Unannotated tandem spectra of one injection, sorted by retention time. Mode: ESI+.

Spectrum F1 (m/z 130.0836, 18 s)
84.0405|4%;84.0762|28%;85.0784|1%;86.0923|1%;101.0183|1%;113.9594|1%;119.0093|1%;130.0833|100%

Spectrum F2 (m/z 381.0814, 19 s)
85.0262|4%;101.1084|5%;115.0381|4%;116.0665|21%;133.0641|4%;141.0482|3%;142.0466|3%;144.1044|4%;145.0537|3%;176.0187|4%;177.0607|3%;187.1348|3%;189.0402|4%;220.9704|4%;221.1308|3%;224.0185|3%;245.0305|3%;247.0495|3%;250.0355|3%;259.0436|3%;283.0823|5%;305.0202|3%;312.7855|3%;320.0750|4%;323.0256|3%;365.1417|4%;379.1401|17%;381.0827|100%

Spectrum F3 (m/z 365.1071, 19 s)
98.9789|1%;99.0403|1%;128.9826|2%;159.0316|1%;160.0712|2%;185.0388|7%;195.1011|1%;203.0544|39%;204.0618|5%;205.0572|1%;205.0885|1%;206.1041|3%;216.1145|1%;221.0636|2%;233.0235|2%;234.0994|1%;240.1142|2%;245.0507|2%;247.0127|2%;261.0677|1%;267.0036|2%;273.0728|2%;297.0558|1%;304.9864|2%;330.1020|2%;349.1219|1%;363.1590|2%;365.1068|100%

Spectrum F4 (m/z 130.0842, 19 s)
84.0423|3%;84.0638|3%;84.0795|13%;86.0635|2%;86.0920|8%;103.0330|3%;128.0589|4%;130.0838|100%

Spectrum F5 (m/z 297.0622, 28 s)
101.0221|3%;101.0610|4%;105.0302|100%;106.0349|11%;119.0572|3%;123.0416|5%;127.0360|3%;136.0640|5%;144.0959|4%;145.0490|8%;159.0471|3%;175.0221|6%;177.0289|3%;193.0340|2%;199.9793|4%;231.0488|4%;246.9885|3%;250.0337|3%;251.0534|6%;255.0371|3%;259.0857|3%;265.0464|4%;269.0689|3%;274.9831|5%;279.0501|3%;279.1091|4%;295.0689|4%;297.0660|16%

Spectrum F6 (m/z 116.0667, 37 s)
75.0199|12%;93.0312|10%;97.0600|11%;116.0686|100%

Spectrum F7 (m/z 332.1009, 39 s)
89.0586|6%;105.0295|100%;106.0323|5%;112.0372|11%;120.0376|5%;121.0263|7%;123.0407|8%;147.0308|7%;149.0582|33%;151.0042|4%;151.0929|10%;155.0221|7%;165.0431|15%;171.9763|4%;177.0502|7%;206.0572|10%;236.9332|6%;259.0302|8%;268.8952|4%;270.9970|6%;284.1146|7%;288.0741|8%;293.9435|3%;296.2293|6%;297.0640|27%;298.0599|13%;298.7095|9%

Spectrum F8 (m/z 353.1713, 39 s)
105.0300|11%;114.9647|10%;120.0784|10%;128.9845|22%;137.9805|15%;148.0767|22%;149.0757|13%;150.0811|12%;160.0726|90%;161.0780|8%;163.0383|10%;181.0374|9%;191.1207|21%;213.0360|9%;244.9736|12%;253.0544|10%;297.0686|7%;304.0817|15%;306.0496|6%;310.1215|9%;312.1349|9%;322.0788|11%;322.1211|17%;323.1379|18%;335.0577|15%;353.1730|100%

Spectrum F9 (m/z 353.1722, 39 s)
85.0204|9%;87.0013|7%;117.0605|7%;147.0377|9%;148.0710|13%;148.0878|7%;151.0359|7%;160.0738|39%;160.1195|5%;161.0764|5%;173.0668|5%;177.0517|5%;182.9166|4%;191.1158|9%;203.0562|6%;227.1153|4%;229.7723|3%;235.0464|5%;259.0261|4%;278.0484|4%;293.9678|6%;307.0643|4%;310.1302|9%;322.1294|31%;323.1432|7%;333.1486|6%;345.0529|3%;353.1724|100%

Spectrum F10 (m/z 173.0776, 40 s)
125.9829|8%;127.0722|8%;143.9653|15%;144.0046|13%;150.0092|7%;156.1223|8%;173.0781|100%

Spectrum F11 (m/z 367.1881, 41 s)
85.0248|4%;86.0268|6%;105.0287|16%;118.9407|4%;123.1120|4%;130.0484|4%;154.0491|7%;160.0718|17%;161.0708|4%;184.0558|5%;186.9191|3%;190.9672|5%;203.1369|6%;206.0442|5%;212.0068|7%;217.0388|6%;221.0130|6%;232.0625|6%;245.9568|5%;261.0569|4%;263.0084|4%;264.8718|7%;265.0204|4%;286.9847|4%;322.1198|6%;322.1650|4%;323.1410|8%;367.1880|100%

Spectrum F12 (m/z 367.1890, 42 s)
102.0536|4%;115.0738|2%;122.0592|2%;130.9930|3%;147.0445|4%;155.9762|2%;160.0746|25%;161.0764|7%;167.0638|3%;184.0103|2%;186.0729|3%;220.1190|2%;243.0733|2%;246.9957|2%;274.9957|3%;291.0160|3%;298.8845|2%;322.0690|2%;322.1277|9%;323.1380|4%;325.2875|2%;338.0275|3%;349.0632|2%;363.9714|3%;365.0639|2%;365.1082|3%;367.1889|100%

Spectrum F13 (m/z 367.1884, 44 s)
105.0643|3%;106.0889|2%;131.0585|3%;138.0241|2%;145.0263|3%;159.0699|2%;160.0752|29%;188.0680|2%;189.0825|3%;203.0485|4%;205.1321|4%;207.0117|3%;231.0590|4%;322.1198|10%;323.0749|5%;333.0667|3%;333.2514|3%;347.1649|3%;352.9067|4%;365.1134|7%;367.1875|100%

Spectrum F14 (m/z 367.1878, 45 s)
105.0301|7%;116.0467|7%;127.0358|5%;144.0793|2%;147.9457|10%;160.0726|45%;161.0788|3%;188.0895|4%;189.1319|5%;191.0570|4%;202.0526|6%;210.9658|2%;217.1115|3%;219.0029|5%;233.1890|5%;282.2629|3%;322.1272|40%;323.1451|7%;339.2278|4%;349.0587|4%;367.1875|100%

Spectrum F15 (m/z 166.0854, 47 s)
85.0194|7%;89.0544|5%;103.0445|7%;120.0791|100%;121.0828|9%;123.9388|4%;125.9833|5%;131.0388|4%;148.9174|6%;151.0885|7%;152.0114|10%;154.9543|6%;166.0862|82%

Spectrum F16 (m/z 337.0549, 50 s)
97.0199|4%;105.0283|7%;130.0403|4%;131.0967|5%;160.0418|5%;173.0777|6%;176.0296|7%;208.0615|5%;237.0280|6%;271.0545|5%;287.1629|6%;317.0763|5%;319.0435|7%;335.1333|31%;337.0507|100%

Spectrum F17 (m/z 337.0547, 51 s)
110.0301|3%;116.0666|6%;132.9838|2%;145.0264|4%;163.9728|3%;169.0078|4%;173.0784|6%;183.1003|5%;192.0612|4%;196.9612|4%;209.9268|4%;230.9877|5%;232.9839|3%;256.9711|3%;264.9893|5%;277.8913|3%;301.9849|5%;303.1325|5%;313.3673|4%;319.0452|10%;321.1518|4%;324.0176|7%;333.2049|2%;335.1324|32%;337.0532|100%

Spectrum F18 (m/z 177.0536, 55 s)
88.9484|6%;89.0349|7%;90.0368|6%;117.0229|9%;126.9980|10%;132.0809|8%;133.0432|5%;145.0293|12%;149.0550|7%;159.0629|5%;170.0582|7%;177.0543|100%

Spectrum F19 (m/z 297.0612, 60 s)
99.0745|6%;105.0084|7%;105.0292|100%;106.0347|11%;136.0599|11%;139.0692|8%;177.0616|6%;181.0484|8%;207.9669|4%;219.0253|5%;257.0240|5%;264.9851|4%;273.0050|4%;277.1245|5%;297.0647|12%

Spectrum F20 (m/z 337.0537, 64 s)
105.0313|9%;106.0375|9%;124.0378|8%;152.0725|6%;172.0617|8%;190.0118|8%;222.9792|7%;226.8956|9%;247.0808|9%;247.1411|7%;257.0201|5%;265.2022|5%;319.0013|10%;319.0401|13%;319.2852|5%;335.1211|5%;337.0544|100%

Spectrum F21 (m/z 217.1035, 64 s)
98.9606|8%;105.0299|18%;132.0199|13%;158.9931|10%;177.0006|6%;197.0427|11%;208.9880|13%;211.0081|5%;215.1318|9%;217.1027|100%

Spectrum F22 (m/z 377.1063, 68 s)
97.0239|28%;105.0249|52%;106.0357|28%;110.9758|23%;116.0679|20%;120.0505|26%;127.0375|85%;128.0408|29%;129.0517|17%;143.0867|23%;147.0137|22%;147.0418|22%;148.0332|20%;149.0554|31%;151.0351|23%;198.0109|25%;215.1280|26%;223.9964|27%;233.0270|38%;237.0284|40%;289.0526|17%;291.1010|17%;297.9705|33%;333.1143|100%;337.0328|37%;359.0381|31%;363.1642|28%;373.2353|19%

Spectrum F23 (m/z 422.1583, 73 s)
105.0265|10%;125.0283|9%;127.0404|11%;129.0705|15%;160.0735|11%;162.0267|17%;170.0647|9%;177.0475|10%;179.0512|27%;180.0462|16%;195.0347|10%;203.0545|14%;215.7511|14%;225.1555|10%;229.0700|11%;229.1079|10%;239.1385|11%;247.0701|15%;273.0902|21%;282.0831|10%;292.9753|11%;308.0945|100%;309.0954|10%;338.0596|16%;353.0526|9%;385.0000|13%;394.1526|13%;405.1508|14%

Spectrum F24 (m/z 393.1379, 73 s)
105.0312|4%;116.0150|5%;118.0367|5%;143.0161|4%;146.1132|5%;147.0423|6%;163.0378|6%;165.1087|5%;177.0573|4%;200.9625|5%;200.9812|6%;211.0163|6%;232.0938|4%;237.0236|4%;238.0337|4%;239.0197|5%;248.9933|4%;261.0549|5%;263.1077|8%;281.0331|5%;291.0996|7%;364.0366|5%;371.0305|9%;375.0792|5%;391.1200|13%;391.1542|4%;391.2075|4%;393.1364|100%

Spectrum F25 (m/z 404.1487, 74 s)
117.0329|3%;132.9538|3%;145.0215|13%;150.0591|4%;154.0486|9%;169.0597|6%;177.0022|3%;177.0518|100%;178.0564|7%;188.0680|9%;193.0411|3%;194.0774|4%;208.9848|4%;223.1164|3%;227.1334|4%;245.0968|3%;246.1023|4%;269.0274|4%;282.0964|6%;287.1052|3%;298.0914|4%;308.0971|6%;317.0689|5%;369.0739|4%;384.0672|3%;384.1596|5%;385.2087|5%;399.0989|4%

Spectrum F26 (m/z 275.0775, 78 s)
83.0429|77%;84.0490|29%;85.0560|26%;87.0753|24%;93.0662|37%;115.0836|31%;120.0777|66%;132.1038|31%;144.0677|26%;144.1033|93%;144.1345|28%;147.1050|53%;148.0946|20%;169.0188|30%;172.0973|29%;177.0509|33%;183.1092|21%;188.9786|24%;190.1095|100%;193.0015|39%;202.0034|22%;205.0395|25%;208.9730|37%;211.0070|28%;219.1453|28%;231.0425|29%;257.1697|25%;269.1621|31%

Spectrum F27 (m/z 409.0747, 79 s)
83.0447|35%;85.0259|11%;105.0304|8%;111.0787|10%;132.0989|10%;132.9553|7%;139.8756|8%;146.0535|6%;148.0558|7%;161.0076|8%;161.0723|6%;172.1120|6%;177.0526|49%;178.0516|8%;195.1279|8%;199.0398|18%;218.0637|7%;228.1685|7%;231.0419|6%;233.0224|19%;245.1061|19%;259.1059|7%;272.1159|7%;340.9940|12%;370.1702|8%;407.1528|53%;407.1905|10%;409.0768|100%

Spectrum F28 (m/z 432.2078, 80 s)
85.0169|2%;89.0554|9%;101.0573|2%;103.0343|12%;116.9848|3%;121.0608|3%;121.0801|7%;131.0699|4%;133.0855|11%;134.0865|2%;145.0456|3%;147.0584|6%;151.9869|3%;159.0858|2%;165.0403|2%;165.0809|3%;174.0553|2%;182.1191|2%;182.2168|2%;190.0624|2%;201.1297|3%;207.1247|11%;229.0677|2%;235.1188|11%;237.8627|2%;253.1279|100%;254.1301|14%;367.8289|3%

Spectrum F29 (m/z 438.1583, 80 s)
84.0348|5%;105.0289|4%;114.0347|5%;122.0245|6%;122.0972|5%;131.0729|6%;148.0726|6%;156.0352|6%;173.0548|5%;189.0276|5%;199.0570|5%;199.0985|6%;207.1354|5%;215.0585|5%;217.1078|6%;235.0011|6%;239.1194|6%;245.0637|5%;259.1181|5%;269.1564|5%;275.1100|100%;276.1165|12%;277.1306|6%;278.1105|8%;343.1510|5%;379.1537|12%;421.1464|5%;435.1473|4%

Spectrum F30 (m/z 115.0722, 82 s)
90.9411|3%;91.0505|7%;97.0617|67%;98.0634|6%;100.9400|4%;115.0721|100%

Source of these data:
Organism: Citrus sinensis
MS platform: maXis 4G
Extract: ethanol (100%)
Material: leaf
Project: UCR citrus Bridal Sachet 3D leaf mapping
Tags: citrus, orange, HLB, greening, leaf
